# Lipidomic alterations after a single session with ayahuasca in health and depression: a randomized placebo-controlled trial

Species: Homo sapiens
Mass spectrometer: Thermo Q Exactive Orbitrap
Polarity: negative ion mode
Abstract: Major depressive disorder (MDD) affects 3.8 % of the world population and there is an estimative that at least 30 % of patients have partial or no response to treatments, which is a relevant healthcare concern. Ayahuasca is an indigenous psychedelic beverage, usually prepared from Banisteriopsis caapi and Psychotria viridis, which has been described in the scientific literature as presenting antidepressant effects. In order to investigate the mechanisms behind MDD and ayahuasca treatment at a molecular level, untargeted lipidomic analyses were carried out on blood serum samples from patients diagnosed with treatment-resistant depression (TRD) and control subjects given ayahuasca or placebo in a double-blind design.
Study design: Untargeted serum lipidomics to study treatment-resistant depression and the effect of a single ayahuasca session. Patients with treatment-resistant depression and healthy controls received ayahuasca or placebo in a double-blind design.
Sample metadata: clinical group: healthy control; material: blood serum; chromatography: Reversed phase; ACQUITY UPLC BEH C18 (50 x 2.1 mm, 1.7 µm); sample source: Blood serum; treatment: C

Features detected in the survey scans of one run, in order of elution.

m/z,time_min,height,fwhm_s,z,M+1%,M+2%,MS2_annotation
468.282,8.20,4.3e7,81,1,29,6,
546.259,8.20,2.4e6,58,-,-,-,
489.247,8.20,2.1e6,74,1,29,-,
519.240,8.20,1.5e6,83,-,-,-,
844.609,8.20,5.5e5,43,-,-,-,
857.519,8.22,7.4e5,5,1,52,16,
833.519,8.26,5.4e5,6,1,44,-,
471.282,8.29,7.2e5,34,-,-,-,
521.237,8.29,6.3e5,52,1,42,-,
840.577,8.29,6.2e5,31,-,-,-,
775.613,8.39,6.8e5,7,-,-,-,
124.991,8.45,1.8e6,35,-,-,-,
112.986,8.46,2.0e6,44,-,-,-,
662.528,8.51,5.1e5,34,-,-,-,
661.526,8.55,9.8e5,42,-,-,-,
683.594,8.57,9.7e5,49,-,-,-,
459.328,8.57,5.3e5,33,-,-,-,
389.309,8.59,9.7e6,64,-,-,-,
465.280,8.59,1.1e6,24,-,-,-,
390.313,8.64,2.4e6,57,1,14,-,
445.258,8.65,5.7e5,57,-,-,-,
684.597,8.65,5.6e5,24,-,-,-,
445.354,8.66,3.4e6,5,1,24,6,
835.535,8.67,7.2e5,6,1,61,-,PI 34:1; C43H81O13P [M-H]-
465.335,8.72,1.1e6,7,-,-,-,
372.304,8.73,1.0e6,5,1,20,32,
591.280,8.74,5.2e6,62,1,42,48,
396.348,8.74,1.7e6,6,1,27,-,
539.325,8.74,8.2e5,37,-,-,-,
531.285,8.74,5.6e5,61,1,46,-,
441.263,8.76,2.9e7,71,1,24,34,
451.292,8.76,1.6e7,69,1,28,-,
519.279,8.76,4.2e6,74,1,33,10,
555.303,8.76,2.4e6,98,-,-,-,
479.322,8.76,1.3e6,83,-,-,-,
601.309,8.76,8.9e5,96,-,-,-,
491.244,8.76,8.2e5,72,-,-,-,
365.266,8.76,7.0e5,46,-,-,-,
885.550,8.78,8.3e6,7,1,49,18,
124.991,8.79,2.2e6,89,-,-,-,
496.313,8.79,8.3e5,115,-,-,-,
580.339,8.79,7.8e5,5,-,-,-,
543.230,8.79,7.0e5,50,-,-,-,
137.027,8.81,5.0e5,17,-,-,-,
861.551,8.84,2.1e6,5,1,41,18,PI 36:2; C45H83O13P [M-H]-
853.590,8.84,6.2e5,50,1,68,-,
465.308,8.85,2.8e8,69,1,35,6,
615.324,8.85,1.0e7,99,-,-,-,
405.286,8.85,7.6e6,66,1,26,-,
543.285,8.85,2.5e6,63,-,-,-,
689.558,8.85,1.8e6,36,1,55,17,
494.341,8.85,1.8e6,98,1,16,-,
547.313,8.85,8.4e5,54,1,35,-,
465.571,8.85,5.5e5,4,-,-,-,
465.342,8.93,1.8e6,69,1,33,-,
483.264,8.93,9.8e5,60,1,33,-,
603.251,8.93,7.7e5,47,-,-,-,
407.282,8.93,5.2e5,31,1,36,-,
465.352,8.94,6.9e5,66,-,-,-,
465.040,8.95,5.0e5,23,-,-,-,
453.289,8.97,1.0e6,66,-,-,-,
887.566,8.99,9.1e5,7,1,64,18,PI 38:3; C47H85O13P [M-H]-
465.573,8.99,5.0e5,11,-,-,-,
564.344,9.02,2.3e6,6,1,38,-,
544.287,9.02,9.8e5,58,-,-,-,
556.304,9.04,1.1e6,69,-,-,-,
469.311,9.05,6.0e5,53,-,-,-,
507.478,9.05,5.9e5,19,-,-,-,
787.598,9.05,5.0e5,24,1,60,-,
465.280,9.06,1.4e6,19,-,-,-,
493.339,9.07,4.9e6,108,-,-,-,
616.326,9.09,4.8e6,101,-,-,-,
618.325,9.13,8.6e5,58,-,-,-,
617.323,9.17,2.2e6,96,-,-,-,
865.580,9.17,1.9e6,25,-,-,-,
509.353,9.17,5.8e5,38,-,-,-,
339.327,9.19,5.6e5,12,-,-,-,
866.583,9.20,7.0e5,24,-,-,-,
864.576,9.25,3.4e6,24,-,-,-,PC 38:6; C46H80NO8P [M+CH3COO]-
863.566,9.25,5.1e5,6,-,-,-,
585.331,9.30,5.8e5,57,-,-,-,
141.020,9.35,5.6e5,4,-,-,-,
146.966,9.72,8.2e6,78,-,-,-,
167.932,9.72,9.1e5,77,-,-,-,
582.378,9.97,3.2e6,13,1,33,-,LPC 18:0; C26H54NO7P [M+CH3COO]-
840.576,9.99,6.9e6,16,1,51,14,
667.600,9.99,2.8e6,16,1,44,12,
670.574,10.00,1.2e6,9,1,40,-,
643.555,10.00,7.8e5,9,1,44,35,
866.592,10.01,5.0e5,15,1,64,-,
669.296,10.12,1.5e6,21,1,50,24,
318.036,10.12,5.9e5,7,-,-,-,
618.299,10.13,6.5e6,6,1,40,19,
317.037,10.13,3.0e6,12,-,-,-,
377.058,10.13,1.5e6,9,1,20,15,
801.264,10.13,9.2e5,9,1,68,89,
549.525,10.13,7.3e5,15,1,44,-,
507.354,10.14,2.3e7,14,1,34,7,C26H51O9-
519.279,10.14,2.2e6,59,-,-,-,
639.265,10.14,1.3e6,6,1,37,49,
765.287,10.14,9.9e5,9,1,48,31,
675.291,10.15,7.4e5,36,1,48,-,
229.038,10.15,5.5e5,166,-,-,-,
510.329,10.18,1.8e6,58,-,-,-,
447.334,10.18,7.0e5,9,-,-,-,
485.307,10.18,5.3e5,35,-,-,-,
483.310,10.21,1.5e6,14,1,31,-,
511.331,10.21,6.9e5,30,-,-,-,
367.358,10.23,7.6e5,11,-,-,-,
146.966,10.26,4.6e6,40,-,-,-,
137.027,10.26,5.6e5,29,-,-,-,
353.014,10.31,8.7e5,77,-,-,-,
210.932,10.37,8.6e5,39,-,-,-,
997.829,10.38,7.9e5,6,1,67,-,
288.909,10.40,6.0e5,28,-,-,-,
292.892,10.42,2.0e6,40,-,-,-,
965.851,10.42,1.5e6,6,1,64,24,
615.271,10.42,7.8e5,33,-,-,-,
941.806,10.42,7.2e5,6,1,66,55,
643.356,10.42,5.4e5,13,-,-,-,
390.914,10.43,5.3e5,45,-,-,-,
232.979,10.44,7.7e5,46,-,-,-,
591.573,10.45,1.0e6,15,-,-,-,
741.297,10.45,8.8e5,26,-,-,-,
208.935,10.46,1.8e6,45,-,-,-,
286.912,10.46,1.1e6,41,-,-,-,
173.957,10.46,8.1e5,42,-,-,-,
768.316,10.46,5.2e5,24,-,-,-,
232.925,10.48,5.8e6,46,-,-,-,
310.902,10.48,1.9e6,40,-,-,-,
434.861,10.48,8.0e5,35,1,30,-,
520.242,10.48,5.1e5,32,-,-,-,
233.924,10.49,1.0e6,38,-,-,-,
406.289,10.49,7.3e5,51,-,-,-,
412.896,10.49,7.3e5,41,-,-,-,
330.893,10.49,5.9e5,42,-,-,-,
187.010,10.49,5.9e5,43,-,-,-,
441.263,10.50,1.5e7,49,-,-,-,
657.371,10.50,2.1e6,21,-,-,-,
525.330,10.50,1.2e6,26,-,-,-,
396.931,10.50,1.1e6,48,-,-,-,
292.946,10.50,7.2e5,43,-,-,-,
546.259,10.50,6.9e5,35,1,31,-,
544.287,10.50,5.1e5,29,-,-,-,
537.347,10.51,1.2e8,32,1,41,13,
414.887,10.51,9.0e5,45,-,-,-,
633.327,10.51,8.4e5,11,1,54,-,
561.287,10.51,8.2e5,15,1,39,-,
660.346,10.51,8.1e5,17,1,53,-,
381.374,10.51,6.0e5,16,-,-,-,
742.299,10.51,5.8e5,16,-,-,-,
540.322,10.52,1.6e7,26,1,37,11,
477.326,10.52,3.9e6,30,1,36,-,
591.318,10.52,2.4e6,28,1,47,19,
254.961,10.52,1.6e6,41,-,-,-,
390.313,10.52,1.3e6,74,-,-,-,
234.922,10.52,6.5e5,45,-,-,-,
687.310,10.52,6.4e5,36,-,-,-,
174.955,10.52,6.4e5,42,-,-,-,
547.313,10.52,5.8e5,46,-,-,-,
392.905,10.52,5.5e5,35,-,-,-,
513.302,10.54,1.0e7,25,1,37,44,
523.331,10.54,8.5e6,32,1,40,-,
451.292,10.54,7.7e6,43,1,27,7,
443.260,10.54,5.7e6,49,-,-,-,
202.987,10.54,4.5e6,55,1,6,-,
374.895,10.54,1.4e6,45,-,-,-,
219.007,10.54,1.2e6,63,-,-,-,
519.240,10.54,1.2e6,37,-,-,-,
597.350,10.54,8.9e5,18,-,-,-,
370.869,10.54,6.3e5,30,-,-,-,
543.230,10.54,5.1e5,28,1,54,-,
394.981,10.54,5.0e5,35,-,-,-,
154.947,10.55,4.5e6,53,-,-,-,
124.991,10.55,3.3e6,34,-,-,-,
127.001,10.55,2.9e6,50,-,-,-,
405.286,10.55,2.7e6,51,-,-,-,
352.929,10.55,2.4e6,51,1,13,-,
658.374,10.55,1.2e6,21,-,-,-,
314.928,10.56,2.1e6,48,-,-,-,
535.386,10.56,5.1e5,24,-,-,-,
374.992,10.57,3.7e6,102,-,-,-,
254.949,10.57,1.7e6,43,-,-,-,
366.994,10.58,8.4e5,48,-,-,-,
318.995,10.58,7.0e5,48,-,-,-,
142.020,10.59,2.9e6,120,-,-,-,
284.991,10.59,1.2e6,46,-,-,-,
723.286,10.59,7.1e5,18,-,-,-,
444.263,10.61,1.7e6,46,-,-,-,
566.380,10.61,1.2e6,24,1,30,-,
434.932,10.61,8.0e5,49,-,-,-,
521.237,10.61,5.9e5,28,-,-,-,
236.992,10.62,2.6e6,58,-,-,-,
215.005,10.62,2.4e6,64,-,-,-,
543.285,10.62,1.3e6,46,-,-,-,
270.926,10.62,9.7e5,48,-,-,-,
749.331,10.62,5.4e5,18,-,-,-,
442.266,10.63,4.3e6,51,-,-,-,
451.452,10.63,5.7e5,13,-,-,-,
352.949,10.63,5.3e5,43,-,-,-,
336.964,10.64,5.2e5,51,-,-,-,
216.994,10.64,5.1e5,81,-,-,-,
605.480,10.67,2.5e6,6,1,43,-,
742.337,10.67,7.7e5,18,-,-,-,
418.913,10.67,5.6e5,38,-,-,-,
581.434,10.67,5.4e5,4,-,-,-,
663.320,10.68,3.5e6,22,1,51,58,
336.910,10.68,6.5e5,49,-,-,-,
687.364,10.69,9.7e6,23,1,51,28,
223.020,10.69,3.6e6,87,-,-,-,
762.509,10.69,1.8e6,7,1,55,-,PE 38:6; C43H74NO8P [M-H]-
375.996,10.69,6.3e5,35,-,-,-,
627.342,10.70,3.6e6,25,1,40,26,
690.338,10.70,3.2e6,23,1,52,29,
741.336,10.70,1.5e6,18,-,-,-,
673.349,10.70,7.2e5,23,-,-,-,
358.946,10.70,5.9e5,48,-,-,-,
250.982,10.70,5.8e5,41,-,-,-,
476.984,10.70,5.1e5,47,-,-,-,
747.331,10.71,1.4e6,27,1,73,-,
633.619,10.71,1.2e6,10,1,46,-,
465.468,10.71,6.9e5,12,-,-,-,
274.972,10.72,1.3e6,59,-,-,-,
651.521,10.75,9.0e5,5,1,56,-,
395.389,10.75,8.6e5,10,1,31,-,
538.999,10.75,7.0e5,108,-,-,-,
228.040,10.75,6.9e5,127,-,-,-,
565.378,10.76,2.4e6,31,-,-,-,
300.010,10.76,1.2e6,116,-,-,-,
217.039,10.76,1.1e6,76,-,-,-,
400.999,10.76,8.2e5,47,-,-,-,
837.327,10.76,7.4e5,18,-,-,-,
239.060,10.76,7.1e5,95,-,-,-,
677.537,10.77,1.5e6,5,1,53,-,
611.365,10.77,5.9e5,21,-,-,-,
217.014,10.78,5.8e5,53,-,-,-,
141.023,10.78,5.5e5,71,-,-,-,
299.006,10.80,1.3e7,130,-,-,-,
379.253,10.82,6.2e5,54,-,-,-,
868.689,10.83,5.2e5,5,-,-,-,
456.996,10.84,1.8e6,109,-,-,-,
216.992,10.84,6.4e5,97,-,-,-,
738.509,10.85,1.7e6,6,1,47,-,PE 36:4; C41H74NO8P [M-H]-
627.521,10.87,5.0e5,5,-,-,-,
381.009,10.88,5.2e6,112,-,-,-,
112.986,10.88,3.5e6,81,-,-,-,
463.013,10.88,1.7e6,95,-,-,-,
653.537,10.88,1.4e6,5,1,48,-,
409.405,10.88,6.9e5,15,1,31,-,
679.552,10.89,2.0e6,5,1,44,-,
299.081,10.89,1.9e6,130,-,-,-,
675.666,10.89,1.1e6,10,1,59,27,
493.499,10.89,7.8e5,12,-,-,-,
655.508,10.89,5.5e5,5,1,63,-,
520.282,10.91,7.2e5,54,-,-,-,
764.524,10.91,6.3e5,11,1,58,-,
218.999,10.91,6.1e5,86,-,-,-,
305.023,10.94,2.7e6,106,-,-,-,
507.514,10.95,9.0e5,11,1,38,-,
382.013,10.95,6.4e5,83,-,-,-,
610.389,10.95,5.6e5,20,-,-,-,
655.552,10.99,8.0e5,4,-,-,-,
137.028,11.00,9.3e5,45,-,-,-,
651.605,11.01,1.4e6,5,1,46,-,C40H79N2O4-
423.421,11.01,7.2e5,11,1,44,-,
706.636,11.02,1.7e6,5,1,40,-,C44H84NO5-
683.593,11.02,1.2e6,9,1,51,-,
709.611,11.02,6.5e5,4,1,49,-,
680.620,11.02,5.9e5,5,-,-,-,
654.580,11.02,5.8e5,5,-,-,-,
682.592,11.03,9.9e5,5,-,-,-,
609.387,11.03,9.5e5,20,-,-,-,
746.514,11.03,8.8e5,8,1,53,-,
717.714,11.03,8.3e5,10,1,59,-,
470.287,11.03,5.0e5,7,-,-,-,
535.546,11.07,7.3e5,10,1,48,-,
714.508,11.09,1.1e6,8,1,45,-,
549.562,11.10,8.2e5,9,1,42,-,
684.608,11.10,5.4e5,4,-,-,-,
389.273,11.13,1.1e6,6,1,28,-,
708.651,11.13,9.4e5,6,1,52,-,
773.597,11.13,8.0e5,4,1,47,-,
198.048,11.13,6.3e5,88,-,-,-,
829.547,11.14,4.9e6,16,1,60,62,
1039.529,11.14,8.0e5,14,1,82,92,
759.760,11.14,6.6e5,10,1,68,-,
913.556,11.14,5.9e5,18,1,81,39,
854.593,11.15,7.3e6,16,1,57,-,
856.562,11.15,3.1e6,16,1,65,42,
793.567,11.15,1.5e6,14,-,-,-,
137.027,11.15,1.1e6,14,-,-,-,
387.026,11.15,1.1e6,106,-,-,-,
907.562,11.15,1.1e6,17,-,-,-,
979.560,11.15,7.1e5,10,1,69,78,
839.576,11.15,5.2e5,11,-,-,-,
701.594,11.15,5.0e5,19,-,-,-,
198.052,11.16,8.5e5,89,-,-,-,
935.594,11.16,8.3e5,14,-,-,-,
853.591,11.20,1.2e7,16,-,-,-,
794.569,11.20,1.1e6,13,1,65,-,
577.593,11.20,6.9e5,9,-,-,-,
833.545,11.20,6.3e5,16,1,48,-,
908.565,11.21,7.8e5,17,-,-,-,
936.595,11.21,7.6e5,11,1,40,-,
747.582,11.21,5.2e5,16,-,-,-,
715.586,11.22,1.6e6,17,-,-,-,
986.599,11.24,7.4e5,17,-,-,-,
761.598,11.26,2.0e6,20,1,64,31,
591.609,11.26,7.6e5,9,-,-,-,
801.807,11.26,5.2e5,8,1,52,-,
722.514,11.27,1.7e6,11,-,-,-,C41H73NO7P-
904.586,11.27,7.8e5,13,-,-,-,
141.021,11.27,5.6e5,6,-,-,-,
867.606,11.27,5.0e5,18,-,-,-,
777.617,11.28,1.6e7,17,1,22,-,
926.633,11.28,3.9e6,17,1,56,-,
780.591,11.28,3.6e6,19,1,34,-,
804.647,11.28,1.2e6,19,-,-,-,
985.598,11.28,9.8e5,14,-,-,-,
199.046,11.28,5.7e5,52,-,-,-,
961.552,11.28,5.5e5,16,1,84,-,
895.638,11.30,1.0e6,9,1,64,29,
716.588,11.30,9.5e5,17,1,48,-,
901.586,11.31,1.9e6,16,1,87,70,
545.015,11.31,6.4e5,80,-,-,-,
619.640,11.31,5.5e5,7,1,54,-,
775.613,11.32,6.6e7,17,1,60,-,
778.588,11.32,1.4e7,20,1,61,-,
751.569,11.32,9.2e6,17,1,58,53,
925.631,11.32,5.1e6,17,-,-,-,
928.599,11.32,1.7e6,13,1,73,42,
865.607,11.32,1.2e6,15,1,55,-,
830.588,11.32,1.1e6,14,-,-,-,
857.616,11.32,1.1e6,10,-,-,-,
723.517,11.32,7.7e5,11,1,23,-,
979.605,11.32,5.1e5,13,-,-,-,
805.648,11.33,5.0e5,16,-,-,-,
754.570,11.34,2.2e6,17,1,46,-,
633.655,11.34,7.0e5,6,1,36,-,
799.554,11.34,5.4e5,22,-,-,-,
829.585,11.36,1.8e6,13,-,-,-,
748.529,11.36,1.1e6,11,1,48,-,C43H75NO7P-
858.618,11.36,5.4e5,14,-,-,-,
831.588,11.36,5.3e5,12,-,-,-,
803.645,11.38,1.7e6,19,-,-,-,
421.300,11.56,9.8e5,108,1,31,-,
365.267,11.64,1.6e6,131,-,-,-,
137.028,11.66,8.6e5,53,-,-,-,
520.281,11.66,6.1e5,44,-,-,-,
337.236,11.70,1.2e6,123,-,-,-,
389.182,11.78,5.1e5,92,-,-,-,
417.212,11.80,1.0e6,108,1,22,-,
201.113,11.80,7.9e5,106,-,-,-,C10H17O4-
431.229,11.80,6.1e5,101,-,-,-,
144.045,11.80,5.9e5,119,-,-,-,
361.187,11.80,5.7e5,37,-,-,-,
256.236,11.81,2.6e6,101,1,12,-,
339.290,11.81,1.0e6,100,-,-,-,
423.384,11.81,6.6e5,91,-,-,-,
217.108,11.81,6.1e5,96,-,-,-,
192.139,11.82,5.8e5,83,-,-,-,
201.077,11.82,5.1e5,69,-,-,-,
279.918,11.86,6.1e5,6,-,-,-,
228.205,11.87,5.0e5,85,-,-,-,
297.244,11.88,2.0e6,93,-,-,-,
373.187,11.88,6.7e5,109,-,-,-,
311.296,11.88,6.4e5,40,-,-,-,
401.218,11.88,5.6e5,95,-,-,-,
317.161,11.90,7.9e5,107,-,-,-,
433.208,11.90,5.0e5,38,-,-,-,
331.176,11.92,5.8e5,87,-,-,-,
387.203,11.93,5.6e5,70,-,-,-,
241.108,11.96,9.2e5,119,-,-,-,
185.082,11.96,6.0e5,131,-,-,-,
143.108,11.98,2.0e6,380,-,-,-,C8H15O2-
313.165,11.98,9.1e5,107,-,-,-,
381.337,11.98,8.0e5,85,-,-,-,
333.156,11.98,5.5e5,117,-,-,-,
281.249,11.99,9.6e5,90,-,-,-,
345.156,11.99,5.2e5,85,-,-,-,
284.268,12.02,3.3e6,112,-,-,-,
213.186,12.02,1.2e6,98,1,14,-,
375.203,12.02,5.5e5,79,-,-,-,
659.550,12.03,7.4e5,120,1,57,41,
301.166,12.03,5.7e5,91,-,-,-,
275.150,12.03,5.0e5,77,-,-,-,
375.166,12.03,5.0e5,71,-,-,-,
199.098,12.04,7.8e5,101,-,-,-,C10H15O4-
171.139,12.05,2.6e6,159,-,-,-,
241.217,12.05,2.5e6,124,-,-,-,C15H29O2-
359.171,12.05,7.1e5,99,-,-,-,
331.140,12.05,6.2e5,113,-,-,-,
253.217,12.05,5.2e5,88,-,-,-,
257.103,12.05,5.1e5,116,-,-,-,
326.188,12.06,2.5e6,108,1,13,-,
269.249,12.06,1.6e6,105,-,-,-,
393.268,12.06,7.4e5,88,-,-,-,
241.145,12.06,6.1e5,90,-,-,-,
686.569,12.06,5.9e5,88,-,-,-,
255.233,12.08,1.5e7,120,-,-,-,
